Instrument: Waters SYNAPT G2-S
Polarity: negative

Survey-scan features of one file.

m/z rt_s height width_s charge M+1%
497.133 160 6.1e2 8 - -
499.088 160 4.4e2 17 - -
519.113 160 4.3e2 13 - -
143.072 160 4.0e2 5 - -
137.024 160 3.6e2 4 - -
445.075 160 3.4e2 7 - -
519.146 160 3.1e2 11 - -
228.125 161 5.0e3 4 - -
405.211 161 5.0e3 3 1 23
292.121 161 2.7e3 4 - -
419.132 161 2.6e3 3 1 24
525.159 161 1.8e3 6 - -
253.119 161 1.4e3 4 - -
763.135 161 1.4e3 5 - -
309.144 161 1.2e3 5 - -
245.139 161 9.6e2 7 - -
688.245 161 9.0e2 17 - -
289.087 161 4.1e2 9 - -
262.009 161 3.1e2 12 - -
493.094 161 3.1e2 11 - -
215.092 162 5.2e3 5 - -
333.154 162 2.9e3 6 1 21
171.103 162 2.3e3 4 - -
477.065 162 1.8e3 4 - -
187.098 162 1.4e3 8 - -
181.087 162 1.1e3 4 - -
514.158 162 8.9e2 4 - -
304.121 162 7.3e2 9 - -
283.117 162 6.7e2 11 - -
171.067 162 5.8e2 4 - -
197.082 162 5.5e2 21 - -
527.084 162 4.6e2 28 - -
330.103 162 4.0e2 15 - -
374.137 163 3.4e3 6 - -
129.056 163 3.4e3 4 - -
404.192 163 3.0e3 7 - -
365.083 163 2.9e3 4 1 18
379.195 163 2.6e3 5 - -
237.080 163 1.5e3 7 - -
609.179 163 1.3e3 4 - -
273.170 163 1.1e3 5 - -
362.162 163 8.3e2 7 - -
474.104 163 4.1e2 16 - -
623.156 163 3.0e2 4 - -
206.082 164 4.6e3 5 - -
320.116 164 3.3e3 5 1 15
477.174 164 1.8e3 7 - -
164.072 164 1.3e3 5 - -
231.124 164 1.1e3 4 - -
358.096 164 9.1e2 5 - -
403.104 164 7.3e2 4 - -
229.108 164 5.6e2 8 - -
268.068 164 5.4e2 5 - -
367.048 164 4.6e2 18 - -
331.175 164 3.2e2 12 - -
488.155 165 4.7e3 4 - -
549.158 165 4.0e3 7 - -
418.206 165 3.7e3 5 - -
306.994 165 2.9e3 13 - -
385.112 165 2.3e3 5 - -
288.145 165 1.9e3 4 - -
162.023 165 1.5e3 5 - -
227.038 165 1.2e3 12 - -
395.134 165 1.1e3 5 - -
388.158 165 7.5e2 7 - -
401.144 165 6.3e2 8 - -
213.113 165 3.3e2 5 - -
332.116 167 3.3e3 10 - -
341.122 167 2.4e3 5 - -
193.051 167 2.4e3 6 - -
345.118 167 2.4e3 6 - -
256.118 167 2.4e3 5 - -
111.081 167 2.0e3 4 - -
139.040 167 1.4e3 14 - -
188.010 167 1.3e3 14 - -
429.211 167 1.2e3 6 - -
266.104 167 1.1e3 5 - -
447.221 167 8.9e2 10 - -
308.992 167 6.2e2 10 - -
215.129 167 5.6e2 10 - -
135.045 167 5.0e2 11 - -
461.098 167 4.5e2 7 - -
461.238 167 3.8e2 26 - -
285.040 167 3.7e2 12 - -
496.179 167 3.3e2 5 - -
378.156 168 4.2e3 5 1 33
307.139 168 3.6e3 7 - -
441.174 168 1.3e3 9 1 32
483.075 168 6.0e2 9 - -
284.149 168 5.5e2 3 - -
247.019 168 4.9e2 11 - -
432.186 168 4.6e2 7 - -
411.129 168 3.8e2 6 - -
515.140 168 3.1e2 10 - -
348.144 169 4.7e3 5 - -
156.045 169 4.4e3 3 - -
429.175 169 2.2e3 4 1 22
455.092 169 1.9e3 4 - -
392.136 169 1.6e3 5 - -
599.069 169 9.6e2 5 - -
358.132 169 9.2e2 8 - -
973.181 169 8.3e2 6 - -
136.040 169 7.7e2 4 - -
137.024 169 7.4e2 4 - -
381.117 169 7.2e2 3 - -
461.069 169 6.7e2 5 - -
449.108 169 5.3e2 6 - -
200.002 169 5.0e2 10 - -
274.074 169 4.4e2 6 - -
243.033 169 3.2e2 7 - -
405.175 170 1.4e3 7 1 27
195.066 170 1.3e3 5 - -
261.134 170 1.0e3 3 - -
293.118 170 8.1e2 6 - -
333.120 170 5.7e2 7 - -
258.134 170 5.3e2 6 - -
471.140 170 3.5e2 15 - -
551.044 171 4.9e3 4 - -
488.153 171 4.9e3 4 1 30
255.066 171 3.2e3 4 - -
472.100 171 2.2e3 3 - -
369.096 171 1.8e3 4 - -
291.134 171 1.3e3 4 - -
254.103 171 1.0e3 4 - -
255.123 171 9.4e2 8 - -
437.165 171 7.2e2 5 - -
307.176 171 7.1e2 8 - -
296.008 171 6.4e2 5 - -
354.035 171 4.6e2 12 - -
439.159 171 4.3e2 16 - -
311.149 171 4.0e2 6 - -
447.090 171 3.7e2 7 - -
248.005 172 5.6e3 11 1 12
353.099 172 4.2e3 3 - -
365.017 172 2.5e3 48 1 22
246.991 172 2.3e3 15 - -
243.123 172 2.3e3 5 - -
202.108 172 1.8e3 6 - -
107.050 172 1.6e3 15 - -
119.050 172 1.5e3 4 - -
403.159 172 1.4e3 5 1 23
381.011 172 1.1e3 17 - -
521.165 172 1.0e3 6 - -
189.003 172 1.0e3 14 - -
270.007 172 7.9e2 10 - -
524.174 172 7.8e2 4 - -
279.044 172 7.6e2 6 - -
695.171 172 7.4e2 33 - -
288.089 172 6.9e2 6 - -
501.161 172 6.7e2 10 - -
357.117 172 6.3e2 4 - -
447.183 172 4.7e2 43 - -
428.135 172 4.6e2 6 - -
573.122 172 4.2e2 6 - -
473.132 172 4.2e2 9 - -
232.975 172 4.1e2 28 - -
307.997 172 4.1e2 13 - -
179.055 172 3.7e2 11 - -
301.001 172 3.0e2 6 - -
351.016 173 5.0e3 7 1 20
373.149 173 4.4e3 4 - -
417.174 173 2.7e3 9 1 27
418.206 173 2.0e3 5 - -
263.149 173 2.0e3 4 - -
557.129 173 1.9e3 46 - -
259.118 173 1.7e3 4 - -
251.103 173 1.6e3 6 - -
647.124 173 1.0e3 6 - -
245.139 173 1.0e3 4 - -
406.207 173 1.0e3 4 - -
481.098 173 9.9e2 3 - -
358.196 173 9.2e2 8 - -
343.138 173 9.1e2 7 - -
373.113 173 8.9e2 3 - -
404.171 173 8.6e2 6 - -
465.101 173 7.0e2 4 - -
445.204 173 6.6e2 8 - -
299.106 173 6.2e2 12 - -
233.012 173 6.0e2 5 - -
446.146 173 4.4e2 9 - -
362.156 173 4.4e2 7 - -
180.912 173 4.3e2 17 - -
217.017 173 4.2e2 13 - -
427.155 173 3.0e2 11 - -
309.100 174 5.2e3 6 1 16
499.146 174 1.7e3 5 - -
292.121 174 1.6e3 4 - -
319.085 174 1.5e3 4 - -
440.154 174 1.3e3 6 - -
521.128 174 1.3e3 4 - -
367.141 174 1.1e3 7 - -
313.093 174 9.2e2 7 - -
283.155 174 7.9e2 9 - -
387.166 174 5.2e2 8 - -
269.139 174 4.8e2 23 - -
449.196 174 4.6e2 7 - -
443.189 174 4.3e2 18 - -
319.138 175 4.9e3 5 - -
547.142 175 4.3e3 5 - -
304.046 175 3.9e3 5 - -
